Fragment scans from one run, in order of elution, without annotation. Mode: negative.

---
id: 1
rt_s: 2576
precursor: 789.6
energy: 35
x: [623.6,639.2,680.7,724.9,725.8,743.1,745.9,759.8,771.3,772.3,775.3,780.3]
i: [13,37,46,53,31,66,13,31,16,100,75,22]

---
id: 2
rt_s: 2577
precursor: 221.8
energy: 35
x: [178.2,185.8,201.2,201.9,203.2,203.9,204.9,206.9,222.0]
i: [25,7,8,5,36,100,5,5,16]

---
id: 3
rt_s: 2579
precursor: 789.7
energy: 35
x: [414.9,715.7,728.2,742.1,744.0,745.2,757.5,760.6,767.2,780.6,789.7]
i: [12,9,5,8,31,31,36,5,29,100,25]

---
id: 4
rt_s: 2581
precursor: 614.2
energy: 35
x: [410.0,499.2,519.2,525.9,527.0,533.0,545.8,550.9,553.2,555.2,564.7,568.0,569.1,569.9,570.7,578.1,591.5,593.8,596.0,613.9]
i: [37,21,12,16,44,82,13,26,41,32,66,100,15,56,16,39,86,17,87,88]

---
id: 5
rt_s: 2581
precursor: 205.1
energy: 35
x: [187.1]
i: [100]

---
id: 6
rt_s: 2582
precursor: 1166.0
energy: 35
x: [924.5,956.1,1006.2,1166.1]
i: [96,35,100,90]

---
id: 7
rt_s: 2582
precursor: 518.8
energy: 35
x: [373.0,407.3,472.3,473.2,473.8,482.1,483.4,500.6,501.3,518.7]
i: [9,19,7,100,9,6,6,38,56,18]

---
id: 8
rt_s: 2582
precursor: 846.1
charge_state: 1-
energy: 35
x: [339.5,565.7,621.2,717.8,739.3,752.0,768.9,777.9,786.8,790.5,799.8,800.7,825.5,845.7]
i: [36,22,38,13,71,39,38,67,19,100,57,26,27,62]

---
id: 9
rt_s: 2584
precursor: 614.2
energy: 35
x: [517.8,542.0,545.9,558.7,560.0,567.9,569.3,570.2,572.2,578.2,582.1,595.9,596.7,597.4,600.1,604.3,605.4]
i: [19,15,16,12,16,41,23,34,22,42,45,100,14,26,20,19,61]

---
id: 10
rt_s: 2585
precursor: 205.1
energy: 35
x: [187.1]
i: [100]

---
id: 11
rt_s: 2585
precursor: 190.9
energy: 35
x: [146.9,173.1]
i: [100,9]

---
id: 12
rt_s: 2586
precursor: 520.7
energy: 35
x: [379.0,413.0,421.8,431.2,437.1,453.0,456.1,464.0,476.3,482.5,484.3,501.9,502.8,503.6,511.9]
i: [13,6,35,9,16,11,4,16,8,8,24,23,100,9,57]

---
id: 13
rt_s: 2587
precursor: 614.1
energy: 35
x: [411.0,422.3,517.9,567.9,568.8,571.9,578.0,585.9,589.0,595.5,597.1,614.0]
i: [14,11,6,91,14,17,43,9,15,12,100,17]

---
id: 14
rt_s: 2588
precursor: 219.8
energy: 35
x: [201.1,202.1]
i: [100,44]

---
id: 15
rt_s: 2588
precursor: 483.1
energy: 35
x: [220.8,253.2,390.7,392.0,401.3,415.2,420.4,426.9,437.1,438.5,439.2,440.2,445.8,463.3,464.8,473.4,482.7]
i: [8,5,6,7,7,18,10,13,57,14,45,29,6,37,100,9,9]

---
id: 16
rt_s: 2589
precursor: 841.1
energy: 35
x: [627.2,695.5,715.2,724.6,764.6,772.9,773.9,788.5,794.8,812.6,813.7,822.6]
i: [45,10,38,24,35,26,13,51,36,19,26,100]

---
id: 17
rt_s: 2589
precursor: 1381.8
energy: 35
x: [1363.3,1373.9]
i: [29,100]

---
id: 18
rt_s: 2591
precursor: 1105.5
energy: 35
x: [1047.9,1086.0,1087.6,1105.5]
i: [23,41,25,100]

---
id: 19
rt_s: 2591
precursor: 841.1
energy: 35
x: [711.7,795.9,796.9,815.0,822.2,823.4,824.0]
i: [47,46,11,50,15,60,100]

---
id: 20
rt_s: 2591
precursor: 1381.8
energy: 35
x: [1296.9]
i: [100]

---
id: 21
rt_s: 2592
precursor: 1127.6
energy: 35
x: [1118.9]
i: [100]

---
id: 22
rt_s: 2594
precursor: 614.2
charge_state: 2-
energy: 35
x: [357.1,518.1,528.0,534.8,536.4,538.3,541.8,546.8,550.3,551.8,567.9,569.9,571.9,574.7,581.7,582.7,595.9,605.0,605.7]
i: [12,15,13,13,6,6,19,9,13,40,5,6,12,31,33,36,100,42,66]

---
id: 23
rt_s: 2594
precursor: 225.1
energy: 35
x: [207.0]
i: [100]

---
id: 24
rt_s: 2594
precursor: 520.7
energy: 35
x: [371.2,386.9,393.1,401.9,423.1,430.8,434.2,435.3,441.0,447.8,457.3,464.1,474.0,475.1,475.9,476.9,482.3,484.5,485.1,502.8,514.0,520.7]
i: [48,19,27,33,100,11,30,13,34,25,15,10,78,81,15,70,21,76,43,61,13,28]

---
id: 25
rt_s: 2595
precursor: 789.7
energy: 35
x: [656.4,659.6,681.1,728.0,743.5,759.4,767.2,767.9,772.1,772.8,788.0,789.7]
i: [25,15,90,61,30,100,32,21,75,43,68,68]

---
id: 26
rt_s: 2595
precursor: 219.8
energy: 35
x: [201.1,202.1]
i: [100,37]

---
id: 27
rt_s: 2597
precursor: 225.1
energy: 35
x: [207.0,209.0]
i: [100,5]

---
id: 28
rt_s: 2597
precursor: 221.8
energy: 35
x: [178.0,203.7,222.0]
i: [16,100,5]

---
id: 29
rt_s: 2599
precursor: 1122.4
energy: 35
x: [973.5,1109.5,1111.9,1113.4]
i: [10,25,13,100]

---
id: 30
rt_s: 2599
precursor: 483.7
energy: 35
x: [217.2,251.1,341.1,354.5,387.3,388.4,392.2,401.0,408.8,413.3,414.8,436.9,437.9,439.1,442.2,451.9,453.5,465.6,467.3,468.9,474.4,484.0]
i: [14,7,5,10,4,10,12,10,4,9,23,100,59,50,9,10,9,57,6,27,10,22]

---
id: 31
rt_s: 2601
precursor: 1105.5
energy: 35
x: [1086.3,1088.0,1092.3,1096.3]
i: [52,40,100,86]

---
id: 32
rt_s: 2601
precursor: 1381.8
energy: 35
x: [1355.6]
i: [100]

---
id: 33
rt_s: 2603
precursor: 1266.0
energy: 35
x: [1005.9,1106.1]
i: [100,24]

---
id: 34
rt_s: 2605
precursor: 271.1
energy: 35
x: [225.1,252.5,253.2]
i: [100,9,29]

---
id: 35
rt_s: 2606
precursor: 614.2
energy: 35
x: [396.3,471.5,506.1,518.0,521.5,522.6,528.9,530.9,534.6,545.8,551.1,568.0,570.0,579.0,590.0,591.4,595.9,596.8,601.0,606.0]
i: [20,50,5,51,18,6,11,15,30,7,22,10,25,18,14,48,100,29,30,39]

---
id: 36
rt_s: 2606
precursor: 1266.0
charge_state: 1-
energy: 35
x: [1106.0,1123.1,1235.1,1247.9]
i: [100,12,72,60]

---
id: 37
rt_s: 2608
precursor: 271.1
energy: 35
x: [225.1,253.1]
i: [100,23]

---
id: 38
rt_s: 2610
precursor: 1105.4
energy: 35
x: [1086.3]
i: [100]

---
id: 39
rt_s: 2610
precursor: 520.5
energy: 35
x: [261.4,283.6,323.7,331.9,366.8,424.0,429.5,462.0,473.9,475.3,484.3,491.3,492.8,498.6,501.0,501.7,502.7,506.9,510.9,520.2]
i: [14,17,12,16,6,22,13,13,45,51,13,16,22,7,15,100,24,15,7,15]

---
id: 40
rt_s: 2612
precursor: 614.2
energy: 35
x: [177.7,518.1,530.3,539.9,547.0,554.3,560.3,568.1,569.4,570.0,570.8,577.1,589.7,591.7,595.0,596.9]
i: [22,13,15,28,11,16,26,100,28,5,31,34,13,55,26,66]

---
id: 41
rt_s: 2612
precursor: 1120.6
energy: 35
x: [1058.1,1102.7,1112.2]
i: [100,76,61]

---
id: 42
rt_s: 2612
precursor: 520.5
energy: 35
x: [243.2,339.7,373.2,425.3,435.0,435.9,446.9,452.0,453.0,463.2,474.1,475.0,476.0,482.5,500.6,501.8,503.2,512.5]
i: [14,16,13,7,4,8,13,13,31,29,100,12,65,10,46,20,17,53]

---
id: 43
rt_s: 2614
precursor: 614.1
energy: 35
x: [336.3,399.4,432.5,511.5,515.4,518.1,542.4,552.0,555.8,570.9,575.3,577.9,581.1,590.2,595.6,596.3,597.1]
i: [19,17,22,6,45,26,76,14,31,14,23,40,17,50,16,7,100]

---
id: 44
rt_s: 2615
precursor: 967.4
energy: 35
x: [717.7,805.9,839.8,924.0,931.4,934.5,945.0,947.9,948.6,953.3,967.3]
i: [6,62,59,16,75,100,7,11,86,66,6]

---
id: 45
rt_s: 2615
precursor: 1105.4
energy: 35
x: [1061.1,1086.1]
i: [20,100]

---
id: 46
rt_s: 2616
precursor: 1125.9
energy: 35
x: [1083.6,1107.7]
i: [75,100]

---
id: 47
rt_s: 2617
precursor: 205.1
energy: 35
x: [187.1]
i: [100]

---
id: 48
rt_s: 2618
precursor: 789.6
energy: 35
x: [685.1,725.0,726.3,743.9,745.0,746.3,758.6,760.1,761.7,767.9,771.0]
i: [11,5,52,17,16,40,28,23,100,52,38]

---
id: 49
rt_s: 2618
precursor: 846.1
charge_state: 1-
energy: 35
x: [405.1,499.5,799.7,803.7,809.9,823.1,826.3,828.0,845.7]
i: [24,15,14,100,26,83,91,77,12]

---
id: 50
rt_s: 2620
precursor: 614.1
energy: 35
x: [467.8,489.1,517.9,526.1,528.4,550.0,554.8,566.9,576.4,577.8,582.2,587.5,595.8,596.7,604.9]
i: [8,5,6,11,37,4,6,17,15,13,23,13,100,24,69]

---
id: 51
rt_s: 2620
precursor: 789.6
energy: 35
x: [681.1,708.8,715.7,729.8,742.8,753.7,760.8,767.9,771.6,780.8,789.5]
i: [37,17,22,12,32,9,18,57,24,20,100]

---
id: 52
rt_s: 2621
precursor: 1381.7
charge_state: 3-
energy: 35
x: [1307.4]
i: [100]

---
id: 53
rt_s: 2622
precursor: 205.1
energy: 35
x: [187.0]
i: [100]

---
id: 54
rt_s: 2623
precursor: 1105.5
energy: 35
x: [644.2,1052.5,1097.1]
i: [12,100,98]

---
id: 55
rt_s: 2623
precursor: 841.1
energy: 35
x: [645.3,694.9,748.6,762.1,794.7,805.1,818.5,834.1]
i: [56,29,52,60,27,21,41,100]

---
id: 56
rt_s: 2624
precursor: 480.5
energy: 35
x: [258.3,335.0,399.1,413.1,418.1,418.9,423.0,434.0,434.9,442.1,445.1,448.9,454.5,461.7,462.8,464.9]
i: [6,14,6,14,6,11,4,100,22,7,9,13,8,14,46,17]

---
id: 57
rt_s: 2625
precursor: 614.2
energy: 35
x: [524.2,538.0,546.1,550.1,556.8,561.0,567.9,569.0,569.9,570.9,578.7,590.6,592.0,596.0,603.3,614.0]
i: [25,21,9,14,14,53,23,42,6,77,34,13,45,60,49,100]

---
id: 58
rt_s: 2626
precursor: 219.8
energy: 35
x: [201.1,202.0]
i: [100,38]

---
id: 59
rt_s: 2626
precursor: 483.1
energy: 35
x: [175.2,362.2,396.3,407.2,415.0,418.3,424.1,437.0,438.1,439.1,440.3,442.9,445.9,447.2,453.1,454.6,460.6,461.4,464.0,465.1,473.6,483.4]
i: [8,10,23,17,25,57,24,69,51,15,15,14,22,48,8,20,29,18,9,10,42,100]

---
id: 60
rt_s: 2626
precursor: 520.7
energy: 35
x: [242.3,293.0,396.3,423.3,425.3,439.5,457.3,463.9,474.3,476.1,476.8,484.1,497.8,502.7,503.5,512.1,520.8]
i: [13,17,5,13,22,15,10,12,70,18,27,42,22,23,31,25,100]

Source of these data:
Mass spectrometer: LTQ-FT (Thermo Fisher Scientific)
Run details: blank or medium control
Project: LC-MS analysis of parsley
